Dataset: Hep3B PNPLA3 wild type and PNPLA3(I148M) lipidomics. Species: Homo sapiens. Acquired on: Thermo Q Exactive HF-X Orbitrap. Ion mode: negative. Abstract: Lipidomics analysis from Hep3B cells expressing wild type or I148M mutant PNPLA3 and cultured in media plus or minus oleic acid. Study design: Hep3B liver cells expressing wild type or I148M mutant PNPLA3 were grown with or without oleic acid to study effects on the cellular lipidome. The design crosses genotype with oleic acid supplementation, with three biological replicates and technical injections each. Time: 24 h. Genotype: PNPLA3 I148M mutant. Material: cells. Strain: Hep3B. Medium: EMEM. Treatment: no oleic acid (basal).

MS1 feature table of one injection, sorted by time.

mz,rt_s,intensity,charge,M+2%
1095.8530,1493,1.2e5,1,-
715.6131,1493,8.6e4,-,-
743.6323,1493,4.2e4,-,-
735.5818,1494,3.1e5,-,-
763.6043,1494,1.2e5,-,-
214.4595,1494,5.9e4,-,-
677.6817,1494,3.9e4,-,-
816.6071,1495,4.5e4,-,-
248.9725,1496,2.0e5,-,-
1018.8403,1496,4.0e4,-,-
861.5923,1498,1.1e5,1,-
857.5720,1498,3.9e4,-,-
843.5925,1500,3.1e5,1,-
815.5620,1500,5.9e4,-,-
1142.8448,1500,5.1e4,-,-
232.9301,1501,1.2e5,-,-
236.9299,1502,3.5e5,-,-
656.8851,1502,2.7e5,-,-
204.9398,1502,2.6e5,-,-
233.9302,1502,2.3e5,-,-
724.8727,1502,2.2e5,-,-
234.9291,1502,2.1e5,-,-
230.9313,1502,1.5e5,-,-
288.1398,1502,1.5e5,-,-
202.9391,1502,1.4e5,-,-
218.8775,1502,1.2e5,-,-
792.8601,1502,1.1e5,-,-
206.9419,1502,9.0e4,-,-
203.9405,1502,8.3e4,-,-
216.9805,1502,7.6e4,-,-
371.9008,1502,7.6e4,-,-
439.8881,1502,7.3e4,-,-
808.8340,1502,6.2e4,-,-
624.8672,1502,5.5e4,-,-
860.8494,1502,5.3e4,-,-
876.8203,1502,4.5e4,-,-
400.9091,1502,3.3e5,-,-
468.8964,1502,3.2e5,-,-
446.9052,1502,3.0e5,1,-
536.8840,1502,2.5e5,-,-
514.8924,1502,2.3e5,1,-
582.8797,1502,2.2e5,1,-
604.8717,1502,1.9e5,-,-
498.9158,1502,1.6e5,1,-
367.9063,1502,1.5e5,-,-
672.8591,1502,1.4e5,-,-
566.9032,1502,1.4e5,-,-
650.8670,1502,1.3e5,1,-
740.8470,1502,1.1e5,-,-
718.8547,1502,8.5e4,-,-
634.8904,1502,7.8e4,-,-
435.8939,1502,7.6e4,-,-
274.0879,1502,6.4e4,-,-
786.8425,1502,5.2e4,-,-
507.8755,1502,4.6e4,-,-
260.0356,1502,4.5e4,-,-
608.8917,1502,4.3e4,-,-
620.8459,1502,4.1e4,-,-
692.8542,1502,4.1e4,-,-
854.8294,1502,4.0e4,-,-
264.9344,1503,3.7e5,-,-
430.9280,1503,2.6e5,1,13
328.9035,1503,9.8e4,-,-
394.8917,1503,9.5e4,-,-
260.9162,1503,9.0e4,-,-
326.9047,1503,8.8e4,-,-
530.8671,1503,8.1e4,-,-
336.9415,1503,7.9e4,-,-
396.8907,1503,7.5e4,-,-
462.8793,1503,7.4e4,-,-
404.9294,1503,7.3e4,-,-
598.8543,1503,7.1e4,-,-
268.9541,1503,6.4e4,-,-
303.9133,1503,6.3e4,-,-
472.9163,1503,5.9e4,-,-
560.8851,1503,5.8e4,-,-
666.8421,1503,5.2e4,-,-
628.8732,1503,4.9e4,-,-
702.8787,1503,4.8e4,-,-
348.8957,1503,4.6e4,-,-
229.0898,1503,4.5e4,-,-
540.9040,1503,3.8e4,-,-
288.9365,1504,2.4e5,1,15
272.9591,1504,1.2e5,-,-
356.9239,1504,1.1e5,-,-
362.8754,1504,9.7e4,1,-
424.9112,1504,7.8e4,1,-
492.8984,1504,6.3e4,-,-
673.4813,1504,5.1e4,-,-
258.9173,1504,4.6e4,-,-
408.9337,1504,4.5e4,-,-
340.9460,1504,4.4e4,-,-
576.8632,1504,4.0e4,-,-
274.9563,1504,4.0e4,-,-
273.9602,1504,3.9e4,-,-
203.9282,1506,4.8e4,-,-
222.8778,1507,3.9e5,-,-
220.8771,1507,2.4e5,-,-
219.8782,1507,2.3e5,-,-
216.8792,1507,2.1e5,-,-
224.8799,1507,1.8e5,-,-
221.8784,1507,1.5e5,-,-
225.8969,1507,1.1e5,-,-
804.5765,1507,1.1e5,1,-
776.5451,1507,7.9e4,1,-
647.4657,1509,4.9e4,1,-
508.8759,1509,4.2e4,-,-
469.7807,1510,3.5e5,-,-
348.8591,1510,3.4e5,1,20
660.7092,1510,3.2e5,-,-
557.8334,1510,2.7e5,-,-
465.7863,1510,2.4e5,-,-
535.7927,1510,2.0e5,1,103
553.8393,1510,1.9e5,1,37
656.7149,1510,1.2e5,-,-
509.7970,1510,1.0e5,-,-
658.7145,1510,8.3e4,-,-
467.7856,1510,8.1e4,-,-
390.8710,1510,8.0e4,-,-
607.7750,1510,7.7e4,-,-
543.7812,1510,7.3e4,-,-
366.9054,1510,7.1e4,-,-
256.8738,1510,7.0e4,-,-
229.9368,1510,6.9e4,-,-
507.7976,1510,6.9e4,-,-
285.9085,1510,5.2e4,-,-
515.7866,1510,5.2e4,-,-
440.8886,1510,5.2e4,-,-
235.0846,1510,4.5e4,-,-
245.9834,1510,4.3e4,-,-
308.9067,1510,4.2e4,-,-
346.8641,1510,3.9e4,-,-
203.0596,1511,2.2e5,1,-
372.9014,1511,1.2e5,-,-
322.8866,1511,8.9e4,-,-
258.8715,1511,5.0e4,-,-
234.7612,1512,8.4e4,-,-
434.8717,1512,7.4e4,-,-
217.1120,1512,6.9e4,-,-
214.8789,1512,5.5e4,-,-
502.8593,1512,5.3e4,-,-
570.8467,1512,4.5e4,-,-
256.9550,1512,4.3e4,-,-
232.7636,1513,9.7e4,-,-
230.7660,1513,5.7e4,-,-
242.9943,1521,7.7e4,-,-
